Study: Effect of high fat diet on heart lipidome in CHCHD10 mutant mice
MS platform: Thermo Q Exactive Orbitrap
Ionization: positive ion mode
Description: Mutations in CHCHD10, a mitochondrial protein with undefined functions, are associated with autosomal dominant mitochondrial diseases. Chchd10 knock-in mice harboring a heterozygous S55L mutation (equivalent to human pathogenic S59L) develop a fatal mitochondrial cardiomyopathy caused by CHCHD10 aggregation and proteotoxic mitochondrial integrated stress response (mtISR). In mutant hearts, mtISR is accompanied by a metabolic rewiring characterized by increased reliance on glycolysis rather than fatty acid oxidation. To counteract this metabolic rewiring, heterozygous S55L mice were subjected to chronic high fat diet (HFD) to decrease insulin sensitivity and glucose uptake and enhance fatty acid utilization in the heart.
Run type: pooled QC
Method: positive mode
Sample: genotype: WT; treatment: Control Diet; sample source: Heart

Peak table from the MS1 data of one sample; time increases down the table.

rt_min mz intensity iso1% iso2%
4.48 361.273 8.7e6 26 4
4.48 464.336 1.6e6 33 -
4.49 481.410 7.7e5 26 -
4.50 538.493 1.9e6 35 6
4.50 280.263 1.2e6 20 -
4.50 568.442 1.0e6 30 6
4.50 420.346 7.9e5 29 -
4.50 459.354 4.1e6 29 4
4.50 475.328 2.1e6 31 7
4.50 524.477 1.0e6 32 8
4.52 298.273 9.8e5 - -
4.52 482.430 8.7e5 34 5
4.52 546.281 5.4e5 34 10
4.56 337.273 1.3e6 25 3
4.56 597.302 9.1e5 33 7
4.56 619.284 4.6e5 28 -
4.64 490.352 7.0e5 34 7
4.71 468.307 1.9e6 26 5
4.76 518.323 6.3e6 31 6
4.77 288.252 6.0e6 17 1
4.77 310.234 1.7e6 17 2
4.81 396.310 2.9e6 24 4
4.95 565.269 1.1e6 - -
4.95 509.286 6.6e5 - -
4.96 337.272 1.9e6 24 -
4.96 466.352 1.2e6 - -
4.96 531.268 4.2e5 36 -
4.98 472.340 9.2e5 45 -
4.98 710.276 5.3e5 - -
4.98 451.388 4.4e5 - -
5.00 494.322 9.5e6 25 9
5.00 363.288 1.2e6 - -
5.00 623.316 7.6e5 - -
5.00 658.307 7.2e5 - -
5.00 490.289 4.7e5 - -
5.01 550.326 3.0e6 53 -
5.01 699.407 2.0e6 57 -
5.01 652.291 1.1e6 - -
5.01 873.985 7.0e5 137 -
5.02 1173.625 1.8e6 83 52
